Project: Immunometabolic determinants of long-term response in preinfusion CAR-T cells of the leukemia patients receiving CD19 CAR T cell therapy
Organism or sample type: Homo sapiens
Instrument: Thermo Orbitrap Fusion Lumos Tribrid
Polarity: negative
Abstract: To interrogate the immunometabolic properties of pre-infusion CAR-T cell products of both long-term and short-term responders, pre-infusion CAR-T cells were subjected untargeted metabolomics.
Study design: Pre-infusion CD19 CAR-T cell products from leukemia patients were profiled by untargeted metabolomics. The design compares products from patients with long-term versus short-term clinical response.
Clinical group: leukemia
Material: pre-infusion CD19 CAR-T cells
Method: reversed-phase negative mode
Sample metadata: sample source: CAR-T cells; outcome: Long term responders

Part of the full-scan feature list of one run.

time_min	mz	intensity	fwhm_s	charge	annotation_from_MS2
0.91	201.3523	7.8e5	4	-
0.91	264.9348	6.8e5	4	-
0.91	824.8113	4.3e5	2	-
0.92	254.9267	7.0e6	2	-
0.92	202.0931	4.9e6	4	-
0.92	202.0961	3.0e6	4	-
0.92	202.0997	2.1e6	4	-
0.92	202.1024	1.7e6	4	-
0.92	178.2931	1.5e6	2	-
0.92	714.8451	1.3e6	2	-
0.92	202.0474	1.1e6	4	-
0.92	782.8321	9.4e5	2	-
0.92	850.8196	5.8e5	2	-
0.92	719.8597	4.9e5	2	-
0.92	918.8066	3.8e5	3	-
0.92	753.8551	3.8e5	3	-
0.93	306.9194	7.6e6	2	-
0.93	238.9319	6.7e6	3	-
0.93	164.9574	6.1e6	2	-
0.93	442.8944	5.2e6	2	-
0.93	578.8694	4.2e6	2	-
0.93	102.9570	4.1e6	2	-
0.93	646.8574	2.4e6	2	-
0.93	232.9446	2.3e6	2	-
0.93	104.9540	1.6e6	2	-
0.94	237.0919	3.0e6	4	-
0.94	218.8741	6.9e5	2	-
0.95	278.8300	1.5e6	2	-
0.95	276.8331	1.0e6	3	-
0.95	280.8272	7.3e5	2	-
0.95	220.8715	7.2e5	2	-
0.96	202.0643	8.3e6	2	-
0.96	268.8014	5.6e6	2	-
0.96	270.7985	3.4e6	2	-
0.96	266.8044	3.4e6	2	-
0.96	234.8692	2.0e6	4	-
0.96	152.8842	2.0e6	3	-
0.96	410.7426	1.9e6	3	-
0.96	468.7011	1.8e6	2	-
0.96	352.7839	1.7e6	3	-
0.96	150.8871	1.6e6	3	-
0.96	210.8424	1.6e6	3	-
0.96	202.0454	1.6e6	3	-
0.96	328.8049	1.5e6	3	-
0.96	292.8281	1.5e6	3	-
0.96	388.7607	1.5e6	3	-
0.96	326.7602	1.4e6	2	-
0.96	236.8664	1.4e6	4	-
0.96	350.7867	1.4e6	3	-
0.96	294.8250	1.4e6	3	-
0.96	208.8451	1.3e6	3	-
0.96	412.7397	1.3e6	3	-
0.96	328.7574	1.3e6	2	-
0.96	526.6600	1.3e6	2	-
0.96	295.0506	1.3e6	3	-
0.96	470.6982	1.2e6	2	-
0.96	408.7455	1.2e6	3	-
0.96	502.6338	1.2e6	2	-
0.96	528.6571	1.1e6	2	-
0.96	560.5920	1.1e6	2	-
0.96	272.7956	1.1e6	2	-
0.96	444.6746	1.1e6	2	-
0.96	442.6777	1.0e6	2	-
0.96	386.7635	9.8e5	3	-
0.96	586.6160	9.6e5	2	-
0.96	500.6367	9.3e5	2	-
0.96	354.7810	8.7e5	3	-
0.96	384.7191	8.7e5	2	-
0.96	386.7161	8.7e5	2	-
0.96	504.6308	8.3e5	2	-
0.96	212.8398	7.7e5	3	-
0.96	446.6718	7.3e5	2	-
0.96	584.6192	7.3e5	2	-
0.96	588.6129	6.8e5	2	-
0.96	274.8402	6.7e5	3	-
0.96	324.7632	6.7e5	2	-
0.96	466.7040	6.5e5	3	-
0.96	140.0121	5.9e5	3	-
0.96	530.6540	5.7e5	2	-
0.96	154.8813	5.6e5	4	-
0.96	201.0716	5.6e5	2	-
0.96	284.7757	5.4e5	2	-
0.96	454.7041	5.4e5	2	-
0.96	297.0474	5.2e5	3	-
0.96	524.6631	5.1e5	2	-
0.96	394.7480	5.0e5	2	-
0.96	452.7067	4.9e5	2	-
0.96	472.6956	4.8e5	3	-
0.96	336.7891	4.6e5	2	-
0.96	486.6702	4.5e5	2	-
0.96	506.6276	4.5e5	2	-
0.96	296.8220	4.4e5	3	-
0.96	414.7366	4.4e5	3	-
0.96	484.6737	4.4e5	3	-
0.96	392.7539	4.3e5	2	-
0.96	388.7133	4.0e5	2	-
0.96	382.7217	4.0e5	2	-
0.96	426.7165	3.9e5	3	-
0.96	334.7935	3.8e5	2	-
0.97	330.8020	1.8e6	3	-
0.97	272.8432	1.5e6	3	-
0.97	270.8462	1.5e6	3	-
0.97	201.6855	1.5e6	3	-
0.97	390.8054	1.0e6	3	-
0.97	472.7428	9.7e5	3	-
0.97	332.7991	8.8e5	3	-
0.97	412.7873	8.8e5	3	-
0.97	390.7577	7.9e5	3	-
0.97	530.7017	7.6e5	3	-
0.97	414.7843	7.4e5	3	-
0.97	354.8285	6.7e5	4	-
0.97	450.7612	6.7e5	3	-
0.97	470.7458	6.0e5	3	-
0.97	588.6604	5.3e5	2	-
0.97	528.7045	5.0e5	2	-
0.97	474.7400	5.0e5	3	-
0.97	532.7463	4.8e5	3	-
0.97	330.7546	4.3e5	2	-
0.97	278.8589	4.0e5	4	-
0.97	448.7640	3.9e5	3	-
0.97	532.6986	3.9e5	3	-
0.98	215.0332	1.1e6	5	-
0.98	392.8025	9.8e5	3	-
0.98	124.0078	9.1e5	3	-
0.98	474.7877	4.4e5	3	-
0.98	356.8256	4.2e5	3	-
0.99	154.9288	1.3e7	4	-
0.99	156.9258	4.6e6	3	-
0.99	216.9290	4.4e6	7	-
0.99	160.8428	4.0e6	12	-
0.99	162.8398	3.7e6	8	-
0.99	274.8878	2.7e6	3	-
0.99	212.8873	2.6e6	3	-
0.99	198.9195	2.1e6	6	-
0.99	336.8885	1.8e6	6	-
0.99	214.8844	1.6e6	3	-
0.99	332.8467	1.6e6	3	-
0.99	394.8469	1.4e6	3	-
0.99	135.8952	1.2e6	2	-
0.99	136.9181	1.2e6	3	-
0.99	198.8099	1.1e6	12	-
0.99	334.8438	1.1e6	3	-
0.99	276.8848	8.5e5	3	-
0.99	256.8773	7.5e5	3	-
0.99	357.0514	5.3e5	3	-
0.99	452.8058	5.3e5	3	-
0.99	168.0437	5.0e5	3	-
0.99	396.8440	4.8e5	3	-
0.99	318.8778	4.7e5	6	-
0.99	416.8289	4.6e5	3	-
0.99	138.9152	4.2e5	3	-
1.00	201.8084	2.6e6	9	-
1.00	134.9438	1.6e6	6	-
1.00	164.8368	1.2e6	10	-
1.00	456.8477	6.9e5	6	-
1.00	204.0039	3.8e5	3	-
1.02	217.0489	4.0e6	4	1
1.02	146.0464	3.3e6	4	1
1.02	202.0549	8.3e5	4	-
1.03	194.9478	5.2e6	6	-
1.03	132.9468	4.1e6	7	-
1.03	156.9259	2.0e6	6	-
1.03	314.9065	1.2e6	6	-
1.03	132.9007	7.8e5	2	-
1.03	181.0724	6.2e5	4	-
1.03	434.8656	5.0e5	6	-
1.03	242.0806	3.8e5	4	-
1.04	357.1050	7.7e7	3	1
1.04	134.8952	1.6e7	4	-
1.04	477.0642	9.0e6	3	1
1.04	455.0824	6.0e6	3	1
1.04	136.8922	5.8e6	3	-
1.04	415.0639	5.5e6	4	1
1.04	153.8693	4.2e6	6	-
1.04	176.9366	3.8e6	6	-
1.04	195.0522	3.7e6	3	1
1.04	155.8664	2.8e6	6	-
1.04	174.8403	2.4e6	8	-
1.04	597.0237	2.3e6	3	1
1.04	135.8953	1.9e6	4	1
1.04	229.0126	1.8e6	6	1
1.04	737.1999	1.7e6	3	1
1.04	535.0231	1.5e6	4	1
1.04	715.2176	1.4e6	3	1
1.04	257.8121	1.2e6	4	-
1.04	259.8090	1.2e6	4	-
1.04	575.0414	8.7e5	3	1
1.04	259.0232	7.5e5	7	1
1.04	176.8374	7.5e5	8	-
1.04	157.8636	7.4e5	7	-
1.04	473.0226	7.3e5	5	1
1.04	716.9829	5.8e5	3	-
1.04	279.0495	5.2e5	3	-
1.04	154.8695	5.1e5	6	-
1.04	261.8060	4.4e5	4	-
1.04	379.0870	4.2e5	4	-
1.05	172.8432	2.5e6	8	-
1.05	221.8352	1.1e6	6	-
1.05	223.8322	7.2e5	6	-
1.05	209.8089	6.7e5	4	-
1.05	445.9937	6.5e5	3	1
1.05	207.8114	5.5e5	4	-
1.06	445.0548	1.3e6	3	1
1.06	375.0714	5.0e5	4	-
1.07	177.8456	8.5e5	10	-
1.07	134.9439	7.7e5	3	-
1.08	179.8427	7.5e5	12	-
1.09	197.8095	5.2e7	12	-
1.09	195.8125	4.1e7	12	1
1.09	199.8066	2.5e7	11	1
1.09	136.8924	2.8e6	4	-
1.09	193.8169	2.4e6	12	-
1.09	125.8737	4.0e5	6	-
1.09	203.7985	3.7e5	9	-
1.13	116.9292	3.3e6	2	-
1.13	132.9469	7.0e5	3	-
1.17	565.0494	1.6e6	5	1	Uridine diphosphate glucose, C15H24N2O17P2 [M-H]-
1.18	196.8964	9.3e5	14	-
1.18	117.9291	8.6e5	4	-
1.18	112.9860	3.9e5	3	-
1.21	322.0453	6.2e6	3	1
1.21	202.0612	7.6e5	5	-
1.21	125.8736	6.5e5	6	-
1.21	380.0041	6.0e5	3	1
1.22	377.0865	2.6e7	3	1
1.22	341.1096	1.5e7	3	1
1.22	387.1152	9.8e6	3	1
1.22	439.0867	6.7e6	4	1
1.22	459.0459	1.8e6	3	1
1.22	429.9980	1.3e6	4	1
1.22	465.9747	1.1e6	3	1
1.22	664.1626	1.0e6	2	1
1.22	435.0452	8.0e5	4	1
1.22	497.0458	7.8e5	4	1
1.22	445.0741	7.4e5	3	1
1.22	719.2037	6.4e5	3	1
1.22	455.1030	6.3e5	3	1
1.22	683.2268	6.3e5	3	1
1.22	404.1054	6.3e5	3	1
1.22	501.9518	5.5e5	3	1
1.22	429.0591	5.1e5	3	1
1.22	202.0931	1.5e6	3	-
1.22	202.0963	6.9e5	3	-
1.22	202.0580	6.8e5	4	-
1.22	202.4753	4.2e5	3	-
1.23	202.0644	1.3e6	5	-
1.23	202.0994	4.5e5	4	-
1.24	116.9287	8.4e6	32	1
1.24	205.8392	2.8e6	19	1
1.24	117.9288	1.0e6	35	1
1.24	209.8339	9.3e5	10	-
1.24	125.8735	7.4e5	7	-
1.24	440.0269	5.2e5	4	1
1.27	606.0755	4.4e6	5	1
1.27	628.0577	5.6e5	5	1
1.28	112.9859	5.4e5	6	-
1.30	134.0474	1.8e6	272	1	Adenine, C5H5N5 [M-H]-
1.34	133.0145	2.2e6	4	1	C4H5O5-
1.35	558.0650	4.8e6	4	1	C15H22N5O14P2-
1.35	580.0474	4.7e5	4	1
1.40	125.8734	6.3e5	5	-
1.41	235.9263	1.9e6	9	-
1.41	225.8976	9.0e5	15	-
1.41	207.9308	7.1e5	10	1
1.43	112.9858	5.8e5	11	-
1.43	150.0424	5.2e5	3	1	guanine, C5H5N5O [M-H]-
1.44	215.8687	1.1e6	9	-
1.44	217.8657	6.8e5	10	-
1.44	127.8704	4.1e5	5	-
1.45	323.0290	1.0e7	5	1
1.45	422.9543	3.7e5	3	1
1.47	269.0447	3.9e5	6	-
1.48	202.0612	3.8e5	7	-
1.49	189.0343	5.5e5	3	1	C6H9N2O3S-
1.50	348.1686	7.4e5	4	1
1.50	123.9466	4.9e5	4	-
1.50	270.0524	4.2e5	5	1
1.51	134.8948	5.7e5	6	-
1.51	115.9209	3.7e5	8	-
1.55	215.8685	1.0e6	9	-
1.55	217.8656	6.2e5	9	-
1.56	197.8089	1.8e6	9	1
1.56	195.8116	1.4e6	9	-
1.56	205.8391	1.4e6	9	1
1.56	209.8336	4.2e5	9	-
1.58	273.8273	6.9e5	4	1
1.59	112.9856	1.5e7	6	1
1.62	346.0562	2.3e7	4	1	C10H13N5O7P-
1.62	445.9811	1.1e6	4	1
1.62	414.0438	1.1e6	4	1	C11H14N5NaO9P-
1.62	444.9733	9.7e5	4	-
1.62	693.1201	7.3e5	3	1	C20H27N10O14P2-
1.62	404.0149	5.1e5	4	1
1.62	199.0388	3.7e5	3	-
1.63	202.0900	5.3e5	6	-
1.69	116.9288	6.1e6	2	-
1.69	362.0512	3.2e6	6	1
1.69	233.9470	5.0e5	6	1
1.69	157.0121	4.4e5	5	-
1.69	202.0931	3.9e5	7	-
1.70	213.8893	6.9e5	5	-
1.70	231.9677	5.4e5	5	-
1.70	215.8864	4.8e5	5	-
1.70	171.9472	4.8e5	5	-
1.70	243.9682	4.0e5	4	-
1.81	205.8390	1.2e6	13	1
1.81	215.8685	1.0e6	14	-
1.81	125.8733	4.7e5	18	-
1.84	347.0402	2.3e6	8	1	Inosine-5'-monophosphate, C10H13N4O8P [M-H]-
1.88	207.9307	1.0e6	14	1
1.88	209.8335	4.0e5	13	-
1.89	235.9262	2.7e6	16	1
1.89	225.8975	8.0e5	14	-
1.89	145.9310	7.4e5	25	1
1.89	217.8656	6.4e5	13	1
1.89	306.0768	6.2e5	5	1
1.89	352.8540	3.8e5	11	1
1.92	190.9288	5.1e5	28	-
1.99	135.0316	5.7e6	4	1	C5H3N4O-
1.99	202.0579	4.3e5	2	-
2.00	202.0898	7.9e5	6	-
2.02	195.0457	5.2e7	6	1
2.02	444.0094	5.0e6	6	1
2.02	293.9625	4.9e6	7	-
2.02	413.0800	1.7e6	6	1
2.02	194.0398	1.5e6	6	-
2.02	114.0279	1.3e6	6	1
2.02	188.9807	1.3e6	6	-
2.02	113.0217	1.2e6	6	-
2.02	465.9914	1.1e6	6	1
2.02	283.9337	6.9e5	7	-
2.02	203.9656	6.3e5	7	1
2.02	202.0931	5.7e5	4	-
2.02	294.9703	5.7e5	6	-
2.02	456.0102	5.5e5	5	1
2.02	202.0612	5.2e5	5	-
2.02	249.9725	4.4e5	7	1
2.02	112.0154	4.0e5	3	-
2.02	134.8951	3.9e5	8	-
2.03	496.9212	5.4e5	7	1
2.04	191.0206	3.3e6	7	1	Citric acid, C6H8O7 [M-H]-
2.04	439.9846	6.4e5	6	1
2.08	202.0900	8.7e5	2	-
2.08	202.0931	5.9e5	4	-
2.08	202.0581	5.0e5	3	-
2.10	114.0279	4.7e5	3	-
2.11	112.9859	4.5e5	7	-
2.11	289.9373	4.2e5	4	1
2.12	202.0644	3.9e5	15	-
2.21	112.9858	4.8e5	8	-	C2F3O2-
2.24	207.9307	1.1e6	32	-
2.24	205.8390	7.8e5	30	1
2.24	197.8089	7.2e5	31	-
2.24	117.9288	6.3e5	35	-
2.24	217.8655	5.1e5	30	-
2.25	195.8116	5.7e5	32	-
2.32	215.8685	8.1e5	30	-
2.32	352.8538	3.9e5	31	-
2.33	235.9262	2.7e6	32	1
2.33	225.8974	7.0e5	30	-
2.39	128.0354	1.6e6	6	1	C5H6NO3-
2.48	146.9388	3.9e5	34	-
2.52	145.9310	7.4e5	32	1
2.52	190.9288	5.6e5	33	-
2.52	112.9857	4.7e5	24	-	C2F3O2-
2.72	121.0443	4.2e7	5	1
2.72	297.0148	7.8e5	5	1
2.72	102.0276	4.4e5	5	1
2.72	296.0076	4.0e6	6	-
2.72	265.0781	2.7e6	5	1
2.72	265.9669	1.4e6	9	1
2.72	281.8860	1.2e6	6	1
2.72	245.9093	1.1e6	7	1
2.72	220.9694	1.1e6	7	1
2.72	120.0385	1.0e6	4	-
2.72	440.0415	4.8e5	5	1
2.72	203.9662	4.8e5	7	-
2.72	239.9437	4.3e5	6	-
2.72	117.9288	4.1e5	58	-
2.75	116.9287	2.4e6	2	-
2.76	117.0194	3.8e5	6	1
2.82	243.0623	1.7e6	5	1
2.83	116.9287	3.1e6	49	-
2.98	207.9307	8.6e5	67	1
2.98	145.9310	5.6e5	67	-
2.98	207.8363	4.7e5	25	-
2.98	205.8390	4.7e5	25	-
3.01	215.8685	5.3e5	26	-
3.01	225.8975	4.7e5	66	-
3.01	112.9858	4.5e5	25	-	C2F3O2-
3.02	235.9262	2.0e6	67	-
3.02	190.9288	5.5e5	68	-
3.23	186.0774	1.7e7	6	1	C8H12NO4-
3.23	330.9999	1.3e6	7	1
3.23	254.0648	7.0e5	7	1	C9H13NNaO6-
3.23	286.0024	5.0e5	7	1
3.23	310.9425	5.0e5	6	1
3.23	426.0737	4.9e5	5	1
3.23	320.9711	3.7e5	7	1
3.53	611.1451	3.7e5	6	1
